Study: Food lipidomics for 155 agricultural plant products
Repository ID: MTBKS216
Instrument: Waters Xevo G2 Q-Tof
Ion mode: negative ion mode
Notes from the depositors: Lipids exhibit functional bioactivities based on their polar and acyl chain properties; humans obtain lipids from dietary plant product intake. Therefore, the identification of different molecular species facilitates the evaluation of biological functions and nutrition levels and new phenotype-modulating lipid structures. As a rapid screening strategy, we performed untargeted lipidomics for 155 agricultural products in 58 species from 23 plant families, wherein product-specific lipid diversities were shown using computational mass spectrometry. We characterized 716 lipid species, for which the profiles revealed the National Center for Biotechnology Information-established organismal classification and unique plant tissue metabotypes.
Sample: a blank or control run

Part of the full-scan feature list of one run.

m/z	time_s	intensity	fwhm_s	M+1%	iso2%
108.056	383	1.2e2	2	-	-
322.715	383	3.6e2	3	-	-
136.051	383	1.5e2	1	-	-
100.932	383	3.0e2	2	-	-
160.839	383	1.0e2	2	-	-
148.052	384	8.8e1	3	-	-
320.714	384	3.3e2	3	-	-
137.008	384	2.0e2	2	-	-
263.896	384	1.5e2	2	-	-
100.936	384	2.6e2	1	-	-
101.935	385	1.3e2	1	-	-
144.881	385	3.2e2	3	-	-
158.977	385	2.4e2	3	-	-
133.041	385	8.7e1	2	-	-
195.810	385	3.7e2	2	-	-
257.818	385	1.8e2	1	-	-
145.044	385	1.2e2	2	-	-
131.039	386	1.8e2	1	-	-
212.851	386	1.5e2	2	-	-
137.007	386	2.7e2	1	-	-
144.877	386	2.5e2	1	-	-
255.821	386	2.3e2	2	-	-
106.039	386	2.2e2	2	-	-
299.199	387	2.6e2	2	-	-
324.712	387	1.2e2	3	-	-
318.715	387	2.1e2	3	-	-
216.910	387	1.0e2	2	-	-
134.036	387	2.6e2	2	-	-
119.947	387	1.7e2	1	-	-
181.935	387	2.0e2	2	-	-
219.846	388	3.6e2	2	-	-
130.041	388	1.4e2	4	-	-
122.035	388	1.2e2	1	-	-
146.965	388	3.7e2	2	-	-
187.861	388	1.5e2	2	-	-
162.893	388	7.4e1	1	-	-
158.970	389	4.0e2	2	-	-
182.839	389	1.8e2	4	-	-
168.985	389	1.3e2	3	-	-
195.812	389	3.3e2	3	-	-
106.042	389	3.1e2	2	-	-
299.199	390	3.4e2	2	-	-
318.726	390	1.5e2	3	-	-
299.879	390	7.3e1	2	-	-
324.714	390	2.3e2	3	-	-
195.808	390	1.7e2	2	-	-
142.040	390	9.0e1	4	-	-
231.928	391	6.0e1	2	-	-
191.858	391	1.4e2	5	-	-
182.845	391	1.0e2	3	-	-
124.053	392	1.5e2	1	-	-
221.839	392	3.7e2	4	-	-
261.886	392	1.8e2	2	-	-
142.883	392	3.5e2	1	-	-
100.932	392	2.5e2	3	-	-
160.051	392	1.1e2	1	-	-
134.036	392	1.3e2	4	-	-
144.881	393	3.7e2	2	-	-
123.055	393	1.8e2	2	-	-
143.866	393	1.6e2	1	-	-
195.808	393	2.9e2	2	-	-
243.897	393	3.5e2	2	-	-
125.038	394	9.4e1	2	-	-
137.009	394	3.2e2	1	-	-
160.838	394	3.2e2	2	-	-
121.037	394	2.2e2	2	-	-
324.710	394	3.0e2	2	-	-
245.890	394	2.2e2	1	-	-
181.934	394	8.7e1	2	-	-
162.892	395	1.4e2	3	-	-
156.897	395	1.4e2	1	-	-
318.970	395	7.1e1	2	-	-
100.931	396	2.5e2	2	-	-
136.049	396	1.6e2	3	-	-
245.895	396	1.2e2	2	-	-
100.934	396	2.9e2	3	-	-
158.973	397	3.3e2	1	-	-
107.028	397	2.5e2	1	-	-
109.044	397	2.4e2	3	-	-
288.754	397	1.4e2	1	-	-
134.036	397	1.2e2	2	-	-
187.943	397	2.7e2	1	-	-
179.858	397	1.6e2	2	-	-
257.821	398	2.1e2	3	-	-
144.887	398	2.0e2	1	-	-
121.037	398	1.6e2	2	-	-
144.880	398	3.0e2	4	-	-
195.813	399	3.2e2	3	-	-
142.880	399	2.3e2	2	-	-
137.034	399	8.6e1	2	-	-
299.198	400	2.4e2	2	-	-
100.932	400	2.3e2	2	-	-
121.041	400	1.5e2	3	-	-
189.855	400	1.6e2	2	-	-
121.033	400	9.0e1	4	-	-
284.759	400	5.5e1	2	-	-
130.042	401	2.2e2	2	-	-
137.032	401	1.8e2	2	-	-
224.786	401	8.9e1	2	-	-
221.842	401	3.1e2	3	-	-
123.054	401	2.5e2	2	-	-
130.992	401	1.4e2	2	-	-
162.893	401	8.7e1	3	-	-
144.879	401	3.0e2	3	-	-
158.974	401	2.4e2	2	-	-
175.059	402	1.3e2	1	-	-
189.859	402	1.8e2	2	-	-
107.025	402	1.6e2	4	-	-
129.018	402	1.1e2	1	-	-
257.819	402	3.4e2	3	-	-
106.040	402	2.1e2	2	-	-
669.458	402	2.2e2	2	-	-
195.818	402	1.6e2	2	-	-
136.054	402	1.1e2	5	-	-
255.820	403	1.7e2	2	-	-
158.978	403	1.4e2	2	-	-
245.898	403	1.2e2	2	-	-
169.875	403	1.2e2	2	-	-
191.857	403	9.0e1	3	-	-
299.199	404	2.3e2	2	-	-
142.882	404	3.6e2	5	-	-
191.015	404	1.9e2	2	-	-
221.835	405	3.2e2	2	-	-
136.049	406	1.4e2	1	-	-
128.033	406	7.3e1	2	-	-
119.024	406	7.6e1	2	-	-
139.005	407	2.2e2	2	-	-
160.053	407	1.2e2	2	-	-
299.196	407	2.0e2	2	-	-
157.931	407	7.6e1	2	-	-
171.065	408	2.8e2	2	-	-
146.879	408	1.2e2	3	-	-
255.822	408	1.8e2	1	-	-
201.836	408	1.0e2	1	-	-
191.856	408	1.8e2	1	-	-
127.049	408	1.1e2	2	-	-
324.713	409	3.2e2	3	-	-
121.042	409	2.3e2	2	-	-
122.037	409	1.5e2	1	-	-
245.896	409	1.1e2	1	-	-
146.966	409	3.1e2	1	-	-
137.035	409	1.1e2	2	-	-
142.883	410	2.0e2	4	-	-
158.976	410	3.7e2	2	-	-
146.970	410	3.3e2	3	-	-
156.029	410	5.0e1	2	-	-
106.042	410	2.9e2	3	-	-
324.719	410	1.7e2	2	-	-
148.052	410	2.0e2	2	-	-
218.874	410	1.8e2	2	-	-
136.050	411	1.3e2	4	-	-
101.935	411	6.6e1	1	-	-
221.840	411	3.1e2	2	-	-
318.722	411	2.0e2	1	-	-
112.992	411	1.2e2	2	-	-
134.038	412	1.8e2	2	-	-
240.870	412	1.4e2	2	-	-
181.940	412	1.6e2	2	-	-
432.635	412	6.7e1	2	-	-
189.864	412	2.0e2	2	-	-
255.821	413	2.0e2	2	-	-
182.838	413	1.8e2	3	-	-
130.989	413	2.1e2	1	-	-
107.026	413	1.2e2	2	-	-
112.986	413	8.9e1	2	-	-
261.894	414	1.6e2	1	-	-
320.722	414	4.0e2	3	-	-
158.979	414	2.5e2	1	-	-
199.806	414	2.4e2	2	-	-
129.018	414	1.6e2	1	-	-
180.864	414	1.2e2	2	-	-
189.870	415	4.6e1	2	-	-
144.885	415	2.4e2	2	-	-
492.119	415	1.4e2	2	-	-
324.713	415	3.3e2	1	-	-
187.943	415	2.7e2	1	-	-
160.840	415	7.1e1	2	-	-
137.008	416	1.7e2	1	-	-
299.208	416	1.7e2	3	-	-
121.045	416	1.6e2	2	-	-
127.048	416	1.2e2	2	-	-
195.810	416	2.9e2	3	-	-
111.021	416	6.4e1	3	-	-
123.058	417	1.6e2	2	-	-
119.023	417	1.1e2	2	-	-
137.033	417	2.0e2	3	-	-
159.984	417	1.6e2	2	-	-
189.858	417	1.2e2	4	-	-
146.874	417	5.8e1	2	-	-
139.003	417	1.1e2	2	-	-
148.045	418	1.4e2	2	-	-
121.027	418	1.6e2	2	-	-
157.051	418	1.2e2	2	-	-
123.055	419	1.9e2	2	-	-
137.017	419	1.4e2	2	-	-
107.022	419	2.1e2	3	-	-
138.023	419	1.5e2	2	-	-
243.903	420	2.7e2	2	-	-
243.894	420	2.0e2	2	-	-
100.935	420	3.3e2	6	-	-
318.717	420	2.9e2	2	-	-
199.813	420	1.8e2	1	-	-
324.720	421	3.1e2	2	-	-
191.020	421	2.4e2	3	-	-
160.890	421	1.2e2	3	-	-
138.017	421	1.0e2	3	-	-
223.847	421	9.4e1	2	-	-
257.815	421	3.6e2	1	-	-
119.946	421	2.8e2	2	-	-
106.041	421	1.6e2	3	-	-
162.893	421	1.4e2	2	-	-
177.860	421	8.6e1	2	-	-
157.932	421	8.2e1	2	-	-
146.966	422	4.0e2	7	-	-
110.043	422	9.1e1	4	-	-
322.725	422	3.0e2	2	-	-
197.808	422	3.3e2	5	-	-
299.201	422	2.3e2	2	-	-
485.277	422	1.6e2	2	-	-
164.836	422	1.4e2	3	-	-
142.039	423	9.0e1	3	-	-
158.976	423	3.8e2	2	-	-
134.035	424	2.6e2	2	-	-
146.969	424	3.9e2	3	-	-
134.896	425	6.9e1	2	-	-
137.009	425	9.8e1	3	-	-
136.056	425	2.4e2	2	-	-
181.936	426	1.5e2	4	-	-
245.894	426	8.2e1	2	-	-
199.806	426	3.6e2	1	-	-
485.288	426	1.2e2	1	-	-
130.988	427	3.2e2	1	-	-
221.845	427	2.3e2	2	-	-
107.023	427	1.6e2	4	-	-
100.933	428	2.6e2	6	-	-
257.818	428	1.5e2	1	-	-
159.976	428	6.4e1	2	-	-
142.883	428	3.0e2	5	-	-
162.838	428	1.4e2	2	-	-
130.042	429	2.0e2	1	-	-
139.004	429	8.6e1	2	-	-
194.905	429	6.6e1	3	-	-
137.005	429	1.3e2	2	-	-
123.060	430	9.5e1	2	-	-
144.883	430	4.0e2	6	-	-
124.049	430	1.6e2	2	-	-
150.033	430	7.2e1	2	-	-
119.946	430	9.1e1	2	-	-
160.844	431	1.0e2	2	-	-
189.860	431	1.9e2	2	-	-
162.843	431	1.7e2	1	-	-
146.879	431	1.2e2	1	-	-
245.888	431	1.4e2	3	-	-
299.204	432	3.7e2	3	-	-
195.808	432	2.0e2	2	-	-
107.023	432	1.6e2	3	-	-
158.977	432	3.4e2	3	-	-
216.878	432	1.4e2	2	-	-
201.959	432	2.1e2	1	-	-
148.050	432	2.1e2	4	-	-
236.870	432	8.4e1	1	-	-
243.903	432	3.4e2	4	-	-
134.037	432	2.0e2	1	-	-
142.885	433	2.1e2	3	-	-
286.755	433	2.1e2	2	-	-
137.011	433	1.7e2	2	-	-
187.864	433	2.1e2	2	-	-
169.875	434	1.5e2	2	-	-
146.970	434	1.4e2	1	-	-
136.052	434	1.1e2	3	-	-
100.934	434	2.2e2	1	-	-
318.717	434	1.9e2	3	-	-
257.817	434	1.4e2	2	-	-
158.976	435	3.3e2	4	-	-
121.038	435	2.2e2	1	-	-
106.043	435	1.9e2	2	-	-
164.840	435	1.3e2	4	-	-
320.723	435	3.2e2	3	-	-
187.943	436	1.3e2	2	-	-
150.068	436	1.1e2	2	-	-
255.824	436	3.6e2	2	-	-
221.838	436	3.0e2	2	-	-
299.205	436	2.9e2	3	-	-
142.883	436	2.4e2	3	-	-
162.848	436	8.9e1	1	-	-
257.823	437	9.1e1	3	-	-
243.894	437	2.6e2	2	-	-
318.723	437	2.1e2	3	-	-
189.862	437	1.3e2	1	-	-
146.968	437	3.9e2	2	-	-
320.718	438	3.0e2	1	-	-
120.056	438	1.1e2	3	-	-
223.837	438	7.9e1	2	-	-
322.714	439	3.6e2	2	-	-
299.197	439	3.5e2	2	-	-
261.892	439	9.4e1	1	-	-
137.034	439	1.4e2	3	-	-
123.054	439	9.8e1	2	-	-
158.034	439	4.0e1	1	-	-
216.877	439	1.4e2	2	-	-
324.713	439	1.7e2	2	-	-
136.049	440	1.2e2	3	-	-
113.001	440	3.3e2	1	-	-
191.859	441	1.5e2	2	-	-
142.037	441	7.3e1	2	-	-
245.902	441	1.4e2	3	-	-
324.720	442	2.5e2	1	-	-
121.035	442	2.1e2	3	-	-
218.877	442	1.6e2	1	-	-
243.898	442	3.2e2	8	-	-
146.966	442	4.0e2	2	-	-
320.717	443	3.9e2	5	-	-
142.882	443	2.1e2	2	-	-
100.934	443	2.8e2	4	-	-
123.057	443	1.4e2	3	-	-
299.200	444	3.9e2	3	-	-
219.844	444	3.9e2	1	-	-
255.829	445	1.9e2	3	-	-
162.840	445	2.2e2	2	-	-
188.857	445	1.1e2	1	-	-
142.887	445	2.4e2	3	-	-
182.838	446	2.6e2	2	-	-
139.009	446	9.9e1	1	-	-
318.721	446	2.4e2	2	-	-
181.937	446	1.6e2	1	-	-
134.035	446	1.3e2	1	-	-
324.711	447	3.0e2	2	-	-
121.034	447	1.4e2	1	-	-
101.939	447	1.4e2	2	-	-
148.056	447	1.2e2	2	-	-
137.037	447	8.3e1	2	-	-
199.806	448	2.0e2	3	-	-
146.882	448	1.1e2	5	-	-
286.761	449	1.2e2	2	-	-
121.031	449	5.7e1	1	-	-
100.936	449	3.0e2	3	-	-
123.057	449	2.8e2	2	-	-
324.706	449	1.8e2	1	-	-
187.945	449	1.4e2	3	-	-
100.933	450	3.4e2	1	-	-
136.051	450	1.9e2	1	-	-
199.801	450	1.6e2	2	-	-
138.022	450	1.0e2	3	-	-
219.852	450	3.5e2	3	-	-
299.194	450	2.0e2	3	-	-
134.043	450	2.0e2	2	-	-
143.039	450	1.0e2	2	-	-
182.840	451	2.6e2	1	-	-
195.815	451	2.4e2	1	-	-
158.977	451	1.9e2	3	-	-
320.723	451	3.9e2	2	-	-
127.051	451	1.1e2	3	-	-
197.811	452	4.0e2	3	-	-
221.848	452	3.0e2	1	-	-
107.027	452	2.2e2	2	-	-
300.208	452	1.6e2	4	-	-
261.884	452	1.2e2	1	-	-
132.059	452	1.1e2	3	-	-
191.860	452	2.2e2	1	-	-
255.823	452	1.8e2	1	-	-
169.877	452	1.2e2	2	-	-
181.939	452	1.1e2	2	-	-
189.866	452	1.6e2	2	-	-
130.995	452	9.9e1	3	-	-
318.718	453	1.6e2	2	-	-
320.716	453	3.9e2	3	-	-
119.027	453	1.6e2	3	-	-
106.041	454	3.6e2	2	-	-
137.012	454	2.1e2	1	-	-
195.813	454	1.9e2	1	-	-
130.045	454	2.2e2	1	-	-
299.196	454	3.5e2	1	-	-
124.052	454	2.0e2	1	-	-
344.190	454	1.2e2	4	-	-
191.023	454	9.4e1	2	-	-
245.894	455	1.4e2	2	-	-
138.021	455	1.1e2	1	-	-
255.821	455	3.5e2	2	-	-
257.819	455	3.1e2	1	-	-
322.713	455	3.1e2	1	-	-
148.051	455	2.0e2	2	-	-
162.840	456	2.4e2	3	-	-
195.810	456	2.7e2	4	-	-
121.029	456	2.6e2	2	-	-
162.894	457	1.9e2	1	-	-
134.038	457	2.9e2	1	-	-
255.826	458	2.5e2	3	-	-
243.900	458	4.0e2	3	-	-
181.941	458	1.8e2	2	-	-
160.840	458	2.1e2	1	-	-
324.714	458	2.9e2	2	-	-
197.807	459	3.1e2	3	-	-
142.883	459	2.4e2	3	-	-
485.278	459	1.0e2	2	-	-
146.884	459	7.2e1	1	-	-
100.936	459	3.8e2	1	-	-
199.804	459	1.7e2	2	-	-
428.625	459	1.1e2	2	-	-
218.878	459	1.7e2	2	-	-
121.945	459	7.3e1	2	-	-
